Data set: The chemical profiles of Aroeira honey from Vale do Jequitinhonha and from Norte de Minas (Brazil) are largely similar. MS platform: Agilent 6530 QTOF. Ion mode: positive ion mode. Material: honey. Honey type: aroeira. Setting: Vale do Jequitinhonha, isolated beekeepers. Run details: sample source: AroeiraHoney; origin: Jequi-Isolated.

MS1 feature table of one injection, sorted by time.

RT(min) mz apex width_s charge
6.77 109.102 1.1e3 11 -
6.78 303.142 1.0e3 6 -
6.79 100.957 2.0e3 12 -
6.79 446.202 1.5e3 5 -
6.79 255.269 1.1e3 8 -
6.79 248.147 1.1e3 7 -
6.80 247.144 2.6e3 4 -
6.80 333.110 1.0e3 5 -
6.80 216.980 9.4e2 12 -
6.81 150.090 9.5e2 9 -
6.81 129.103 9.4e2 23 -
6.82 141.002 1.6e3 8 -
6.82 233.135 1.1e3 10 -
6.82 137.965 1.1e3 10 -
6.82 178.121 9.4e2 10 -
6.83 414.270 1.7e3 16 -
6.83 309.124 1.5e3 10 -
6.83 409.159 1.4e3 4 1
6.83 111.046 1.1e3 12 -
6.84 230.129 3.6e3 4 -
6.84 256.109 2.4e3 3 -
6.84 134.096 1.3e3 5 -
6.84 398.217 1.3e3 5 1
6.85 156.078 3.3e3 4 -
6.85 258.125 1.9e3 4 -
6.85 201.105 1.2e3 4 -
6.85 353.301 1.1e3 13 1
6.85 261.128 1.1e3 5 -
6.85 318.205 1.1e3 3 -
6.85 243.942 9.5e2 18 -
6.86 241.944 2.6e3 132 -
6.86 329.171 2.1e3 4 -
6.88 132.045 3.1e3 12 -
6.88 191.119 1.8e3 4 -
6.88 162.131 1.4e3 11 -
6.88 173.108 1.4e3 4 -
6.88 339.101 1.2e3 3 -
6.88 221.092 2.4e3 11 -
6.88 252.124 1.1e3 7 -
6.89 157.076 1.5e3 4 -
